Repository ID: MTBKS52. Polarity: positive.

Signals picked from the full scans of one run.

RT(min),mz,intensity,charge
16.58,572.478,2.7e1,-
16.58,571.453,2.2e1,-
16.59,629.530,3.7e1,-
16.59,560.475,3.1e1,-
16.59,184.987,1.6e1,-
16.59,359.225,1.4e1,-
16.60,588.504,4.8e1,-
16.60,688.622,4.5e1,-
16.60,600.507,3.5e1,-
16.60,401.917,1.4e1,-
16.60,443.308,1.3e1,-
16.61,652.613,5.5e1,-
16.61,681.637,2.3e1,-
16.61,758.654,2.1e1,-
16.62,265.954,5.8e1,-
16.62,610.580,5.7e1,-
16.62,226.947,5.4e1,-
16.62,562.494,5.4e1,-
16.62,661.588,4.7e1,-
16.62,273.160,4.4e1,-
16.62,655.561,3.4e1,-
16.62,740.630,2.4e1,-
16.62,621.372,1.6e1,-
16.63,602.515,5.6e1,-
16.63,577.506,4.1e1,-
16.63,524.477,3.9e1,-
16.63,537.476,3.4e1,-
16.63,621.400,2.8e1,-
16.63,521.448,2.0e1,-
16.63,756.635,1.7e1,-
16.63,775.662,1.4e1,-
16.63,173.081,9.1e0,-
16.63,674.584,4.5e1,-
16.63,182.187,2.8e1,-
16.63,542.527,2.7e1,-
16.63,599.484,2.5e1,-
16.63,399.282,1.6e1,-
16.64,656.567,4.9e1,-
16.64,619.554,4.7e1,-
16.64,553.512,4.1e1,-
16.64,546.449,3.0e1,-
16.64,728.643,2.1e1,-
16.65,621.556,4.9e1,-
16.65,536.486,4.6e1,-
16.65,167.032,4.6e1,-
16.65,679.641,2.8e1,-
16.65,575.356,1.2e1,-
16.66,607.553,5.5e1,-
16.66,436.320,5.0e1,-
16.66,614.511,4.6e1,-
16.66,663.611,3.9e1,-
16.66,700.615,2.9e1,-
16.67,633.562,4.8e1,-
16.67,667.544,2.3e1,-
16.67,147.934,1.3e1,-
16.67,197.975,1.2e1,-
16.68,783.520,5.1e1,-
16.68,589.508,3.7e1,-
16.68,670.565,3.5e1,-
16.68,523.470,2.9e1,-
16.68,514.499,1.6e1,-
16.68,780.677,9.0e0,-
16.68,538.494,5.5e1,-
16.68,591.510,4.9e1,-
16.68,603.516,4.3e1,-
16.68,617.530,4.2e1,-
16.68,512.487,3.4e1,-
16.68,572.470,3.1e1,-
16.68,601.491,2.6e1,-
16.69,692.630,5.2e1,-
16.69,664.610,5.1e1,-
16.69,651.598,4.4e1,-
16.69,613.497,3.8e1,-
16.69,569.549,2.8e1,-
16.69,712.607,2.5e1,-
16.69,430.893,1.6e1,-
16.69,497.455,1.4e1,-
16.70,526.492,3.8e1,-
16.70,441.282,2.7e1,-
16.70,561.477,2.7e1,-
16.70,711.656,1.4e1,-
16.70,509.444,1.4e1,-
16.70,773.742,7.5e0,-
16.71,621.568,5.7e1,-
16.71,647.566,4.8e1,-
16.71,524.474,4.4e1,-
16.71,645.558,4.2e1,-
16.71,533.432,2.4e1,-
16.71,471.307,2.0e1,-
16.72,588.500,5.2e1,-
16.72,601.504,3.3e1,-
16.72,560.465,3.1e1,-
16.72,506.437,2.0e1,-
16.72,740.635,1.8e1,-
16.72,799.621,1.2e1,-
16.72,112.021,1.2e1,-
16.73,673.574,4.4e1,-
16.73,577.499,4.1e1,-
16.73,427.264,3.6e1,-
16.73,657.564,3.3e1,-
16.73,182.190,2.9e1,-
16.73,699.607,2.5e1,-
16.73,469.892,2.1e1,-
16.73,144.987,5.6e1,-
16.73,554.518,5.3e1,-
16.73,647.578,3.9e1,-
16.73,677.632,2.3e1,-
16.73,486.476,1.1e1,-
16.73,759.687,1.1e1,-
16.74,690.627,4.7e1,-
16.74,656.552,4.5e1,-
16.74,579.509,4.4e1,-
16.74,102.094,2.5e1,-
16.74,621.394,2.1e1,-
16.74,544.446,2.0e1,-
16.74,497.464,1.5e1,-
16.74,489.369,1.2e1,-
16.75,147.934,1.2e1,-
16.76,631.533,4.2e1,-
16.76,629.523,3.9e1,-
16.76,615.514,3.4e1,-
16.76,557.432,1.9e1,-
16.76,532.452,1.9e1,-
16.76,470.441,1.7e1,-
16.77,575.494,3.2e1,-
16.77,362.906,1.5e1,-
16.78,541.093,4.6e1,-
16.78,623.572,4.3e1,-
16.78,734.650,3.4e1,-
16.78,129.991,3.3e1,-
16.78,392.262,2.9e1,-
16.78,415.250,2.2e1,-
16.78,527.491,1.8e1,-
16.78,149.933,1.2e1,-
16.78,105.959,1.0e1,-
16.79,537.132,5.9e1,-
16.79,538.135,4.3e1,-
16.79,645.547,4.1e1,-
16.79,698.598,3.2e1,-
16.79,717.640,2.6e1,-
16.79,611.588,2.5e1,-
16.79,525.486,2.4e1,-
16.79,545.426,2.2e1,-
16.79,500.483,1.6e1,-
16.79,903.662,1.1e1,-
16.79,602.520,5.7e1,-
16.79,616.530,5.5e1,-
16.79,565.505,4.7e1,-
16.79,586.497,3.3e1,-
16.79,685.586,3.1e1,-
16.79,687.604,2.6e1,-
16.79,103.963,1.9e1,-
16.79,136.026,1.3e1,-
16.80,595.549,5.1e1,-
16.80,581.528,4.8e1,-
16.80,510.461,3.7e1,-
16.80,560.480,3.1e1,-
16.80,535.469,3.1e1,-
16.80,587.480,3.0e1,-
16.80,787.599,1.2e1,-
16.81,597.573,4.7e1,-
16.81,704.637,4.2e1,-
16.81,441.276,3.6e1,-
16.81,584.569,3.2e1,-
16.81,484.443,1.8e1,-
16.81,703.493,1.4e1,-
16.82,590.523,5.8e1,-
16.82,658.572,5.0e1,-
16.82,672.594,4.8e1,-
16.82,686.595,4.7e1,-
16.82,670.575,4.0e1,-
16.82,508.455,2.9e1,-
16.82,419.290,1.8e1,-
16.83,716.643,3.1e1,-
16.83,712.602,3.0e1,-
16.83,504.423,1.3e1,-
16.84,635.573,5.9e1,-
16.84,562.494,5.2e1,-
16.84,526.500,4.6e1,-
16.84,692.650,3.9e1,-
16.84,583.550,3.0e1,-
16.84,182.187,3.0e1,-
16.84,469.904,1.7e1,-
16.84,331.183,1.4e1,-
16.84,585.569,1.3e1,-
16.85,683.570,3.2e1,-
16.85,774.645,2.2e1,-
16.85,443.309,2.0e1,-
16.85,718.680,2.0e1,-
16.86,536.482,5.1e1,-
16.86,689.604,3.7e1,-
16.86,182.190,2.6e1,-
16.86,521.449,2.2e1,-
16.87,675.603,4.6e1,-
16.87,672.588,4.1e1,-
16.87,661.603,4.1e1,-
16.87,614.513,3.8e1,-
16.87,427.259,3.6e1,-
16.87,628.529,3.5e1,-
16.87,696.589,3.1e1,-
